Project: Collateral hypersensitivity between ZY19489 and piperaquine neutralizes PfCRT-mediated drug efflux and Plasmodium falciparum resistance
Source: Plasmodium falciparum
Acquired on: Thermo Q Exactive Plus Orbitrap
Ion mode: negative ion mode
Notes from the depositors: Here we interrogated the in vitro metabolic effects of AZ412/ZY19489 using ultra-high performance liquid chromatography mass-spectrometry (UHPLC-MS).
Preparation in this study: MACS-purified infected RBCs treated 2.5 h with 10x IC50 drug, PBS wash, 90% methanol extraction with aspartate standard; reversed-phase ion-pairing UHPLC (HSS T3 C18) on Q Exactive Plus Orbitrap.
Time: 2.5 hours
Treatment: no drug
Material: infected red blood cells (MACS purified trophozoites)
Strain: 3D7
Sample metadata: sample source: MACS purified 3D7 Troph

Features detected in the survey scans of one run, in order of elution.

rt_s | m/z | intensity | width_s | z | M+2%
1264 | 344.261 | 3.0e5 | 5 | 1 | 86
1264 | 379.229 | 3.0e5 | 5 | - | -
1264 | 365.244 | 2.9e5 | 5 | 1 | -
1264 | 376.264 | 2.9e5 | 5 | 1 | 27
1264 | 429.371 | 2.6e5 | 6 | 1 | -
1264 | 459.338 | 1.8e5 | 6 | - | -
1264 | 567.488 | 1.7e5 | 4 | 1 | -
1264 | 319.217 | 1.6e5 | 6 | - | -
1264 | 578.493 | 1.3e5 | 10 | - | -
1264 | 333.209 | 1.2e5 | 6 | - | -
1264 | 257.213 | 1.2e5 | 11 | - | -
1264 | 513.448 | 1.2e5 | 9 | - | -
1264 | 295.229 | 1.1e5 | 13 | - | -
1264 | 510.393 | 8.4e4 | 13 | - | -
1264 | 517.367 | 8.3e4 | 11 | - | -
1264 | 284.238 | 8.0e4 | 7 | - | -
1264 | 624.535 | 6.9e4 | 4 | - | -
1264 | 615.517 | 6.7e4 | 4 | - | -
1264 | 385.228 | 6.0e4 | 4 | - | -
1265 | 299.235 | 2.7e5 | 6 | 1 | -
1265 | 499.377 | 2.3e5 | 6 | 1 | -
1265 | 475.333 | 1.3e5 | 5 | - | -
1265 | 417.299 | 8.8e4 | 9 | - | -
1265 | 391.335 | 7.3e4 | 7 | - | -
1265 | 442.367 | 6.2e4 | 15 | - | -
1265 | 330.222 | 7.0e4 | 6 | - | -
1265 | 459.233 | 6.5e4 | 4 | - | -
1266 | 269.213 | 4.0e5 | 5 | 1 | -
1266 | 552.477 | 7.2e4 | 12 | - | -
1266 | 389.283 | 1.1e5 | 11 | - | -
1266 | 416.304 | 9.0e4 | 7 | - | -
1266 | 297.256 | 8.4e4 | 6 | - | -
1266 | 295.204 | 5.8e4 | 5 | - | -
1267 | 412.292 | 6.9e4 | 9 | - | -
1267 | 390.291 | 5.8e4 | 4 | - | -
1268 | 343.298 | 4.4e5 | 5 | 1 | -
1268 | 344.282 | 1.3e5 | 6 | - | -
1268 | 335.191 | 1.3e5 | 5 | - | -
1268 | 414.336 | 9.7e4 | 12 | - | -
1268 | 376.272 | 8.0e4 | 12 | - | -
1268 | 433.322 | 6.7e4 | 15 | - | -
1268 | 421.286 | 6.7e4 | 7 | - | -
1268 | 399.361 | 5.4e5 | 9 | 1 | -
1268 | 290.214 | 1.1e5 | 6 | - | -
1268 | 291.198 | 1.0e5 | 5 | - | -
1268 | 461.325 | 8.5e4 | 9 | - | -
1268 | 377.275 | 6.3e4 | 27 | - | -
1268 | 445.330 | 5.9e4 | 8 | - | -
1269 | 425.340 | 4.0e5 | 11 | 1 | -
1269 | 415.356 | 2.4e5 | 9 | 1 | -
1269 | 461.379 | 1.3e5 | 8 | - | -
1269 | 406.346 | 6.1e4 | 5 | - | -
1269 | 487.358 | 1.1e5 | 9 | - | -
1269 | 496.377 | 8.3e4 | 9 | - | -
1269 | 422.341 | 7.3e4 | 32 | - | -
1270 | 330.230 | 1.9e5 | 6 | - | -
1270 | 320.201 | 1.1e5 | 6 | - | -
1270 | 386.272 | 1.0e5 | 7 | - | -
1270 | 465.408 | 9.1e4 | 7 | - | -
1270 | 433.217 | 7.7e4 | 7 | - | -
1270 | 379.256 | 7.6e4 | 6 | - | -
1270 | 464.351 | 6.1e4 | 12 | - | -
1270 | 376.234 | 5.9e4 | 4 | - | -
1271 | 465.335 | 4.8e5 | 7 | 1 | -
1271 | 377.259 | 2.8e5 | 6 | - | -
1271 | 341.282 | 1.2e5 | 8 | - | -
1271 | 372.277 | 5.8e4 | 5 | - | -
1271 | 323.235 | 2.9e5 | 5 | 1 | -
1271 | 448.309 | 9.4e4 | 8 | - | -
1271 | 500.409 | 9.1e4 | 6 | - | -
1271 | 476.365 | 8.3e4 | 5 | - | -
1271 | 442.202 | 7.7e4 | 4 | - | -
1271 | 454.331 | 6.9e4 | 9 | - | -
1272 | 653.304 | 2.3e5 | 5 | 1 | -
1272 | 406.225 | 1.1e5 | 5 | - | -
1272 | 784.517 | 8.5e4 | 63 | - | -
1272 | 359.212 | 6.8e4 | 4 | - | -
1272 | 404.307 | 3.3e5 | 5 | - | -
1272 | 368.330 | 1.3e5 | 6 | - | -
1272 | 452.304 | 1.2e5 | 8 | - | -
1272 | 406.304 | 1.0e5 | 6 | - | -
1272 | 281.175 | 9.5e4 | 5 | - | -
1272 | 387.325 | 9.1e4 | 5 | - | -
1273 | 474.398 | 2.7e5 | 5 | - | -
1273 | 509.364 | 2.0e5 | 5 | 1 | -
1273 | 519.401 | 1.8e5 | 6 | 1 | -
1273 | 495.380 | 1.7e5 | 6 | - | -
1273 | 367.218 | 1.2e5 | 5 | - | -
1273 | 261.189 | 1.1e5 | 5 | - | -
1273 | 305.196 | 1.1e5 | 5 | - | -
1273 | 518.404 | 7.9e4 | 5 | - | -
1273 | 295.159 | 6.0e4 | 4 | - | -
1273 | 345.258 | 5.7e5 | 5 | - | -
1273 | 373.264 | 4.2e5 | 8 | 1 | 32
1273 | 271.229 | 3.2e5 | 5 | 1 | -
1273 | 457.367 | 1.7e5 | 45 | 1 | -
1273 | 472.414 | 1.2e5 | 13 | - | -
1273 | 365.244 | 9.6e4 | 5 | - | -
1273 | 544.270 | 8.6e4 | 5 | - | -
1273 | 610.592 | 8.5e4 | 7 | - | -
1273 | 412.393 | 7.2e4 | 11 | - | -
1273 | 285.246 | 6.0e4 | 5 | - | -
1273 | 537.466 | 5.9e4 | 3 | - | -
1273 | 283.232 | 5.8e4 | 6 | - | -
1274 | 389.266 | 4.0e5 | 6 | - | -
1274 | 365.282 | 3.4e5 | 8 | 1 | -
1274 | 388.269 | 2.0e5 | 5 | - | -
1274 | 344.261 | 1.2e5 | 5 | - | -
1274 | 424.309 | 9.5e4 | 15 | - | -
1274 | 379.229 | 7.8e4 | 5 | - | -
1274 | 520.270 | 6.6e4 | 5 | - | -
1275 | 471.418 | 7.9e4 | 19 | - | -
1275 | 384.277 | 1.3e5 | 7 | - | -
1275 | 381.314 | 6.5e4 | 38 | - | -
1275 | 533.434 | 5.9e4 | 5 | - | -
1276 | 484.377 | 1.8e5 | 7 | 1 | -
1276 | 526.424 | 7.1e4 | 9 | - | -
1276 | 478.320 | 6.4e4 | 13 | - | -
1276 | 375.280 | 6.2e4 | 9 | - | -
1276 | 429.299 | 4.3e5 | 6 | 1 | -
1276 | 340.251 | 1.9e5 | 8 | 1 | -
1276 | 417.324 | 1.6e5 | 12 | - | -
1276 | 427.356 | 1.1e5 | 9 | - | -
1276 | 415.283 | 6.0e4 | 6 | - | -
1276 | 373.309 | 5.7e4 | 7 | - | -
1277 | 444.346 | 2.0e5 | 8 | 1 | -
1277 | 361.251 | 1.7e5 | 6 | 1 | -
1277 | 405.254 | 1.4e5 | 6 | - | -
1277 | 635.174 | 1.3e5 | 10 | - | -
1277 | 417.335 | 9.1e4 | 7 | - | -
1277 | 463.332 | 8.9e4 | 25 | - | -
1277 | 438.336 | 6.4e4 | 8 | - | -
1277 | 358.261 | 6.3e4 | 24 | - | -
1278 | 485.361 | 2.7e5 | 21 | 1 | -
1278 | 376.271 | 1.5e5 | 5 | - | -
1278 | 368.282 | 1.1e5 | 18 | - | -
1278 | 401.259 | 9.5e4 | 6 | - | -
1278 | 696.168 | 7.9e4 | 9 | - | -
1278 | 372.313 | 6.8e4 | 6 | - | -
1278 | 378.249 | 6.0e5 | 6 | 1 | -
1278 | 672.191 | 5.5e5 | 8 | 1 | -
1278 | 650.141 | 4.1e5 | 9 | 1 | 34
1278 | 334.242 | 3.4e5 | 6 | 1 | -
1278 | 377.253 | 2.9e5 | 5 | - | -
1278 | 710.153 | 2.8e5 | 9 | 1 | -
1278 | 660.170 | 2.6e5 | 10 | 1 | -
1278 | 630.180 | 1.3e5 | 8 | - | -
1278 | 420.302 | 1.2e5 | 7 | - | -
1278 | 887.396 | 8.3e4 | 4 | 1 | -
1278 | 333.246 | 7.9e4 | 6 | - | -
1278 | 677.185 | 6.7e4 | 9 | - | -
1278 | 438.324 | 6.3e4 | 12 | - | -
1279 | 299.235 | 2.0e5 | 6 | - | -
1279 | 615.172 | 1.3e5 | 12 | - | -
1279 | 702.217 | 1.2e5 | 8 | 1 | -
1279 | 258.208 | 1.1e5 | 6 | - | -
1279 | 338.272 | 1.0e5 | 15 | - | -
1279 | 417.222 | 1.0e5 | 5 | - | -
1279 | 375.267 | 9.6e4 | 6 | - | -
1279 | 570.153 | 8.9e4 | 8 | - | -
1279 | 613.519 | 8.1e4 | 3 | - | -
1279 | 428.340 | 6.0e4 | 4 | - | -
1279 | 355.298 | 5.4e5 | 8 | 1 | -
1279 | 790.129 | 5.2e5 | 9 | 1 | -
1279 | 644.196 | 4.7e5 | 7 | 1 | -
1279 | 391.275 | 4.5e5 | 6 | 1 | 33
1279 | 453.335 | 3.8e5 | 7 | 1 | -
1279 | 386.293 | 3.6e5 | 6 | 1 | -
1279 | 374.235 | 2.4e5 | 6 | 1 | -
1279 | 447.337 | 1.9e5 | 8 | 1 | 27
1279 | 489.279 | 1.3e5 | 5 | 1 | -
1279 | 668.173 | 9.8e4 | 10 | - | -
1279 | 623.170 | 7.7e4 | 6 | 2 | -
1279 | 411.244 | 7.6e4 | 4 | - | -
1279 | 559.360 | 6.8e4 | 5 | - | -
1279 | 255.226 | 5.9e4 | 5 | - | -
1280 | 455.314 | 2.0e5 | 9 | 1 | -
1280 | 596.528 | 1.2e5 | 5 | 1 | -
1280 | 510.429 | 1.1e5 | 6 | - | -
1280 | 570.170 | 7.1e4 | 7 | - | -
1280 | 330.266 | 6.1e4 | 15 | - | -
1280 | 812.111 | 5.8e4 | 10 | - | -
1280 | 493.330 | 4.6e5 | 5 | 1 | -
1280 | 399.361 | 3.5e5 | 6 | 1 | -
1280 | 361.259 | 3.2e5 | 9 | 1 | -
1280 | 870.406 | 3.0e5 | 6 | 1 | 17
1280 | 360.263 | 1.7e5 | 8 | - | -
1280 | 469.286 | 9.7e4 | 6 | - | -
1280 | 461.379 | 7.1e4 | 6 | - | -
1281 | 433.310 | 5.3e5 | 5 | 1 | -
1281 | 477.318 | 2.1e5 | 5 | - | -
1281 | 406.262 | 1.3e5 | 5 | - | -
1281 | 457.358 | 1.1e5 | 6 | 1 | -
1281 | 476.321 | 1.1e5 | 5 | - | -
1281 | 467.387 | 1.0e5 | 10 | - | -
1281 | 466.367 | 7.5e4 | 21 | - | -
1281 | 431.270 | 5.9e4 | 5 | - | -
1282 | 316.255 | 2.4e5 | 8 | - | -
1282 | 351.222 | 1.7e5 | 9 | - | -
1282 | 457.286 | 6.5e4 | 8 | - | -
